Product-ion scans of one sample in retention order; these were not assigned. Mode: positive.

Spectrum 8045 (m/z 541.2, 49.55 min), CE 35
455.3 8
479.2 8
496.6 4
497.3 100
523.2 24

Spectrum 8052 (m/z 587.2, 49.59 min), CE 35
277.0 6
307.1 10
309.1 79
321.1 96
323.1 10
333.1 10
339.1 30
351.1 17
363.1 6
375.1 14
521.2 36
539.2 30
557.0 100
569.2 26

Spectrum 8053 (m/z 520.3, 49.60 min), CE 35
223.3 24
230.8 19
257.1 46
381.2 19
386.9 31
415.0 25
424.5 52
435.4 26
471.2 50
475.2 28
477.3 53
485.2 21
503.2 100
504.2 57

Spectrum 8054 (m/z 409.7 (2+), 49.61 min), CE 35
130.0 10
217.0 100
259.0 6
274.1 11
327.3 16
336.1 56
391.4 25
392.3 8
400.7 99
420.2 11
437.3 41
455.3 35
566.2 23
584.1 48

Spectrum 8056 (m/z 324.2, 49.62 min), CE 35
212.1 4
268.1 100

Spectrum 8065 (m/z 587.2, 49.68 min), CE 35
307.2 10
309.2 84
321.1 96
323.1 10
333.0 16
339.0 33
351.2 14
375.2 19
417.1 8
521.2 44
539.2 31
556.6 12
557.2 100
569.2 16

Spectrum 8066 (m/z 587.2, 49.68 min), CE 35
308.9 36
310.2 35
321.1 41
322.1 54
339.1 16
376.1 15
441.1 11
521.7 18
522.3 22
540.3 17
556.4 10
557.2 25
558.1 100
570.0 39

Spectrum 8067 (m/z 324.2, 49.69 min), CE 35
212.1 4
268.1 100

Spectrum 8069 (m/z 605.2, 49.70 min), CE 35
207.1 18
311.2 23
323.1 16
339.2 17
357.0 18
486.2 13
518.1 34
519.3 15
544.9 16
546.5 29
551.4 14
558.8 19
568.3 23
587.1 100

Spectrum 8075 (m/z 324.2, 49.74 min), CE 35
212.1 3
268.1 100

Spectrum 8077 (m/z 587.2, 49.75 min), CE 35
309.1 36
310.2 83
321.1 23
322.2 73
334.2 24
340.0 16
352.1 22
418.3 15
441.1 19
522.3 38
540.2 41
552.2 20
558.1 100
570.2 60

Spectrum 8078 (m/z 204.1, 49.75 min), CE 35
95.8 19
96.9 6
113.9 60
125.9 78
126.9 9
137.9 26
143.9 100
145.0 12
150.0 7
156.0 27
161.9 9
163.0 7
168.0 98
186.0 69

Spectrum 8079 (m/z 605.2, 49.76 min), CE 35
293.2 11
338.9 24
396.4 11
442.3 27
446.9 15
476.6 13
518.0 15
552.9 29
554.0 32
559.3 16
560.3 12
576.9 12
582.0 20
587.1 100

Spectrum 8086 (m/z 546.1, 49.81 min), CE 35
349.0 100
527.3 3
528.3 5

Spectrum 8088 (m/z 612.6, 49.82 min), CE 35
343.1 23
392.1 64
402.1 20
462.4 23
516.8 29
519.2 22
523.4 23
535.9 26
549.4 17
552.5 18
569.2 54
571.6 24
594.3 100
595.4 69

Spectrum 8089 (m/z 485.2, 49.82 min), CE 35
219.2 25
252.8 17
327.5 31
351.8 17
353.3 23
365.3 21
399.4 18
432.4 18
441.4 37
443.4 33
444.2 19
467.1 100
475.9 54
476.7 35

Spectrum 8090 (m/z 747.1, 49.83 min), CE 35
346.2 42
428.0 62
537.8 61
544.4 54
588.2 62
618.4 46
626.3 100
627.4 76
634.4 38
674.7 99
702.3 35
710.3 37
714.5 34
723.4 43

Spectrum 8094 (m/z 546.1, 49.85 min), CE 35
162.9 5
168.9 5
349.0 100
526.9 4

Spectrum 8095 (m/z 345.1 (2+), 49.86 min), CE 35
264.0 3
271.2 4
326.2 4
327.2 14
336.1 100
336.9 3
437.3 4
566.2 5
584.2 11

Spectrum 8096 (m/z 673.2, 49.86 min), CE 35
282.1 25
288.5 32
387.3 31
405.3 29
493.3 29
526.1 78
551.1 47
573.6 57
582.7 30
600.0 31
623.3 49
629.4 39
637.2 29
664.4 100

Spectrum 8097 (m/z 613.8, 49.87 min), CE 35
287.8 42
310.3 44
343.2 38
358.1 28
495.3 30
538.1 48
551.0 37
552.8 64
569.3 47
579.8 33
595.2 100
596.6 34
599.8 27
613.9 33

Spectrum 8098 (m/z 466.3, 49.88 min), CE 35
294.8 27
299.1 15
304.1 26
312.7 23
317.2 36
349.2 17
367.4 21
385.2 12
405.9 16
423.3 26
429.3 15
436.3 46
448.2 100
449.3 20

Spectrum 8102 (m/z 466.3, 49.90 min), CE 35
242.8 19
258.6 20
259.2 20
270.6 13
294.8 42
337.4 13
360.5 17
364.4 16
367.3 17
421.4 20
437.9 40
443.9 14
448.1 100
448.9 21

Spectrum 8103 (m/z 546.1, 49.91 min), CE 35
169.0 3
349.0 100
527.3 7
528.0 4

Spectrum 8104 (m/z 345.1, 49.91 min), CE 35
271.1 4
275.6 5
326.4 6
327.2 14
336.1 100

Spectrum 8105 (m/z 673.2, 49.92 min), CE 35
253.2 8
308.2 8
387.1 17
441.2 20
463.3 9
469.3 9
499.4 8
511.1 9
537.3 19
603.8 10
626.4 18
641.1 13
655.3 100
664.2 26

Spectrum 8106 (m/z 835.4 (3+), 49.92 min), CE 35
655.1 42
724.3 47
736.3 27
799.4 48
805.3 100
817.5 28
823.5 22
841.1 41
871.5 31
890.7 24
934.5 21
1004.1 26
1151.9 23
1262.3 30

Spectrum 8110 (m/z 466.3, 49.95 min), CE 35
285.2 45
295.1 66
299.1 32
314.2 32
317.2 76
336.0 35
337.5 36
403.0 50
408.3 45
422.3 23
425.4 30
433.1 24
448.2 100
449.3 39

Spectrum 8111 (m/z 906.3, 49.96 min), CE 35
288.3 10
291.1 12
304.9 9
308.1 74
323.1 81
461.0 100
650.5 6
680.6 5
801.4 6
855.4 8
870.1 5
875.4 5
886.9 6
888.3 6

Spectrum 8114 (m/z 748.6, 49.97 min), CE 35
289.8 20
430.2 18
465.3 23
478.4 26
552.1 22
554.8 22
586.4 26
601.4 41
627.5 100
628.9 16
666.9 21
699.4 22
730.6 35
740.0 69

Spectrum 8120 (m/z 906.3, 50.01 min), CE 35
291.2 31
308.1 38
323.2 58
461.1 100
564.9 3
838.9 9

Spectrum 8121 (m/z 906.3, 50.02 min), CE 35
291.2 23
294.0 16
308.0 39
309.3 67
323.3 90
324.2 95
461.0 100
462.1 95
501.1 8
590.2 8
785.8 19
809.0 8
833.0 10
870.7 25

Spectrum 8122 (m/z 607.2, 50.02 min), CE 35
219.0 11
311.1 14
325.3 15
388.9 15
415.1 16
489.0 23
509.3 25
542.8 15
545.5 19
553.2 23
567.2 12
570.2 13
588.9 100
589.8 36

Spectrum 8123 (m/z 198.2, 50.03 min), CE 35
68.9 39
80.8 44
82.9 97
92.9 37
94.8 45
96.9 100
99.9 31
106.9 54
111.0 30
114.0 29
120.9 41
125.0 21
128.0 25
180.1 27

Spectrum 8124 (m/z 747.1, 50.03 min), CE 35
294.1 11
464.1 31
490.1 8
528.8 9
581.3 9
626.4 100
679.6 16
697.5 10
701.8 19
726.1 9
728.4 14
729.0 28
729.7 15
734.4 26

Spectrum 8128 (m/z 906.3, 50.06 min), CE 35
276.4 5
291.1 25
305.2 3
308.0 44
323.2 51
461.0 100
777.4 4

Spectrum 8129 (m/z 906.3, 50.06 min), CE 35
291.2 9
292.1 22
293.4 15
308.1 38
308.9 20
323.1 78
324.1 44
428.3 7
461.1 100
462.1 92
870.5 12
880.6 10
888.8 7
891.2 15

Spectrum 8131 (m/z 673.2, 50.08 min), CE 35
493.2 30
506.1 40
533.1 31
573.2 67
580.5 39
587.0 53
594.9 98
629.4 40
631.2 100
642.4 70
644.4 34
645.4 28
652.1 39
665.1 53

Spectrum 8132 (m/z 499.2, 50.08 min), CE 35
409.3 3
427.3 6
437.2 6
453.4 4
455.2 31
456.3 6
481.2 100
482.2 24

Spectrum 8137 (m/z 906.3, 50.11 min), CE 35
266.8 15
291.3 17
292.3 9
308.0 40
309.4 47
323.2 97
324.2 57
401.5 14
461.2 100
462.2 58
845.2 13
871.7 31
888.4 8
906.5 12

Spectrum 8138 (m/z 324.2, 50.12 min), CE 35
212.0 3
268.1 100

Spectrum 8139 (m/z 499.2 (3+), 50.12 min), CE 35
427.3 5
437.2 5
453.4 4
455.2 31
456.3 5
463.3 3
481.2 100
482.2 25

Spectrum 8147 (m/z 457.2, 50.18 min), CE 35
150.9 8
191.1 38
209.0 36
289.4 11
337.3 8
383.2 8
385.5 11
411.3 8
413.1 12
421.1 33
430.3 8
438.9 100
439.6 14
448.4 14

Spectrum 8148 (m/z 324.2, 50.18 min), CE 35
212.0 3
268.1 100

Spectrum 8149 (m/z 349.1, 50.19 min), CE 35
122.9 7
140.9 7
145.0 5
163.0 100
168.9 98
259.1 6
269.0 5
285.1 21
287.1 8
295.1 4
302.9 6
305.0 4
313.1 29
331.0 12

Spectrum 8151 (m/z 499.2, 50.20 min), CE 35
437.2 6
453.3 4
455.2 32
456.1 4
463.3 4
481.2 100
482.2 26

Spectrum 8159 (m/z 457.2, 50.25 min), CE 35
151.1 7
157.1 8
191.1 8
192.1 9
209.0 31
285.2 8
384.2 8
398.3 7
400.0 8
421.7 27
427.5 9
440.1 100
448.6 7
450.2 13

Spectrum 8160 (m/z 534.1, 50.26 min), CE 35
273.0 6
313.1 3
349.0 100
516.1 10

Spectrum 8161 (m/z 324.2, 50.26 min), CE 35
212.0 3
268.1 100

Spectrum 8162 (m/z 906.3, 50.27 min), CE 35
258.0 7
273.3 8
291.2 40
292.0 5
293.2 7
323.1 82
461.0 100
651.5 6
802.3 17
856.4 16
861.4 6
887.3 8
888.0 6
888.8 6

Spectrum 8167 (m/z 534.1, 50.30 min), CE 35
168.9 4
349.0 100
516.3 3

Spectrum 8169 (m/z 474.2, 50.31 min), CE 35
336.8 11
338.3 12
360.4 14
400.2 13
410.5 12
411.3 10
430.5 10
438.3 11
442.0 17
446.2 15
451.7 28
456.0 100
457.5 53
459.0 10

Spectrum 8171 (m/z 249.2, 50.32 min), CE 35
100.8 8
114.9 34
116.9 14
173.0 100
174.9 11
189.0 10
192.9 6
203.1 5
213.1 3
221.2 3
231.1 15

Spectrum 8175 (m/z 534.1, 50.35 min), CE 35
163.0 3
349.1 100

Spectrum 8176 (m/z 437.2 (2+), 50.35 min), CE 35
144.9 9
179.0 11
308.1 15
326.2 10
354.9 19
363.6 100
364.3 12
372.7 64
390.8 14
399.6 22
419.3 23
428.3 55
566.2 23
600.3 9

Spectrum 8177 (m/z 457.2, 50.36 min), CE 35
193.0 8
209.1 24
295.2 9
316.1 8
318.1 11
404.1 10
409.8 10
412.4 7
413.9 7
417.2 7
422.5 10
428.9 11
440.0 100
449.2 25

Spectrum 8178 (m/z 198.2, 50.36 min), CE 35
68.9 50
81.0 55
82.9 86
85.9 25
92.9 42
94.9 43
96.9 100
99.8 36
106.9 61
111.0 41
114.0 36
121.0 57
128.1 37
180.0 30

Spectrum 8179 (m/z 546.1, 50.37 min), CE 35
349.1 100
527.8 8

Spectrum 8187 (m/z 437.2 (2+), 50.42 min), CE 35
145.0 6
179.1 8
300.5 7
308.2 11
321.2 8
354.9 13
363.8 100
372.6 44
390.8 10
399.6 14
419.2 17
428.3 42
566.3 21
582.2 9

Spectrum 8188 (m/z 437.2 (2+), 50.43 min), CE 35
145.0 9
178.9 7
308.1 8
321.1 7
355.0 8
363.8 100
372.6 43
373.3 12
390.9 6
399.7 18
419.2 13
428.4 42
453.2 6
566.1 13

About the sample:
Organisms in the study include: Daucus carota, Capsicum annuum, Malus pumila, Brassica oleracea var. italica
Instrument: LTQ-FT (Thermo Fisher Scientific)
Sample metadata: isolate: KDRI2022_SE62_KP003; tissue: root; organism: Daucus carota
Data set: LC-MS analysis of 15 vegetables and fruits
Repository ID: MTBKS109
